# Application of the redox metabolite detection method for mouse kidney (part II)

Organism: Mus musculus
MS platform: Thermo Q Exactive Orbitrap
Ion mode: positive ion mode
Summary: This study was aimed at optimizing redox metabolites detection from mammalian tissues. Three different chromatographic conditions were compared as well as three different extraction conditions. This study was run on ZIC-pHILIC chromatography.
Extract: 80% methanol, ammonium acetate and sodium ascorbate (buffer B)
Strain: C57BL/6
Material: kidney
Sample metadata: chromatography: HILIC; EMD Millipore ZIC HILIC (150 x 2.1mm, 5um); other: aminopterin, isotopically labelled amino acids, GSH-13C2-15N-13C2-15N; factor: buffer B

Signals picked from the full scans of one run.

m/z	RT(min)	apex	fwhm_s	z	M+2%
175.182	14.67	7.1e4	24	-	-
176.116	14.72	6.7e5	30	-	-
158.092	14.72	1.9e5	25	-	-
70.065	14.72	1.2e5	30	-	-
197.101	14.77	3.9e5	22	-	-
258.110	14.77	2.0e5	6	-	-
175.113	14.79	3.3e5	9	-	-
175.109	14.79	1.8e5	33	-	-
184.124	14.79	1.6e5	27	-	-
130.097	14.79	1.5e5	28	-	-
175.180	14.79	7.8e4	33	-	-
175.131	14.79	7.0e4	18	-	-
933.284	14.79	6.6e4	13	-	-
175.111	14.82	3.3e5	28	-	-
219.083	14.82	1.6e5	24	-	-
175.106	14.82	8.2e4	24	-	-
175.130	14.84	1.2e5	19	-	-
991.805	14.89	9.5e4	12	-	-
162.907	14.97	1.2e5	156	-	-
96.957	15.09	1.1e5	418	-	-
252.163	15.09	6.9e4	18	-	-
933.465	15.12	6.9e4	19	-	-
189.135	15.32	1.7e5	24	-	-
991.617	15.32	7.7e4	4	-	-
162.112	15.54	1.0e5	10	-	-
258.110	15.82	1.6e5	6	-	-
139.123	16.34	9.1e5	114	-	-
236.897	16.42	7.2e4	376	-	-
120.102	16.74	4.1e5	229	-	-
375.937	17.21	9.9e4	214	-	-
257.967	17.41	1.2e5	204	-	-
339.264	17.56	3.2e5	316	-	-
181.939	17.71	1.1e5	39	-	-
340.267	17.81	8.0e4	337	-	-
311.945	17.89	1.4e5	201	-	-
297.960	17.99	1.1e5	181	-	-
452.881	18.01	8.1e4	201	-	-
274.994	18.04	7.0e4	130	-	-
155.990	18.06	1.1e5	136	-	-
352.921	18.14	1.1e5	223	-	-
158.165	18.16	6.3e5	90	-	-
346.982	18.16	1.6e5	186	-	-
233.967	18.24	3.0e5	202	-	-
251.978	18.26	8.6e4	187	-	-
159.168	18.31	6.6e4	69	-	-
351.937	18.39	2.7e5	208	-	-
198.001	18.39	1.8e5	201	-	-
197.017	18.39	1.2e5	153	-	-
300.923	18.39	6.5e4	147	-	-
250.994	18.49	8.2e4	163	-	-
128.953	18.51	1.0e6	340	-	-
234.180	18.54	7.9e4	70	-	-
378.900	18.69	1.1e5	201	-	-
174.001	18.71	2.3e5	178	-	-
274.944	18.76	2.5e5	193	-	-
139.123	18.86	1.1e6	25	-	-
162.929	18.89	3.4e5	389	-	-
273.960	18.89	2.9e5	172	-	-
418.893	18.89	1.2e5	160	-	-
422.864	18.89	1.1e5	79	-	-
374.903	18.91	3.2e5	205	-	-
438.841	18.91	7.4e4	180	-	-
340.916	19.01	1.1e5	93	-	-
195.983	19.01	7.1e4	93	-	-
296.926	19.04	3.4e5	90	-	-
196.967	19.04	1.2e5	136	-	-
139.123	19.09	1.1e6	10	-	-
136.950	19.09	1.5e5	300	-	-
400.857	19.09	7.2e4	31	-	-
186.944	19.16	9.0e4	70	-	-
186.912	19.16	8.2e4	52	-	-
202.921	19.19	4.5e5	79	-	-
362.898	19.19	2.0e5	36	-	-
242.914	19.21	7.2e4	24	-	-
268.893	19.24	3.6e5	27	-	-
218.949	19.24	2.1e5	48	-	-
226.904	19.24	9.8e4	16	-	-
366.869	19.24	8.3e4	19	-	-
284.920	19.24	8.1e4	24	-	-
374.857	19.26	2.3e5	39	-	-
306.902	19.26	8.0e4	21	-	-
226.936	19.26	7.9e4	28	-	-
308.885	19.29	2.8e5	24	-	-
414.850	19.29	2.0e5	31	-	-
266.897	19.29	6.9e4	19	-	-
312.907	19.34	1.3e5	45	-	-
538.805	19.34	7.7e4	12	-	-
484.895	19.36	2.5e5	49	-	-
546.794	19.36	1.6e5	39	-	-
286.928	19.36	1.4e5	45	-	-
480.822	19.36	1.3e5	18	-	-
206.943	19.36	1.2e5	52	-	-
652.758	19.36	1.2e5	16	-	-
586.786	19.36	9.2e4	31	-	-
378.879	19.39	1.3e5	45	-	-
444.851	19.41	1.1e5	48	-	-
584.800	19.44	9.6e4	39	-	-
316.188	19.46	1.5e5	43	-	-
128.958	19.46	7.1e4	33	-	-
551.812	19.54	1.1e5	33	-	-
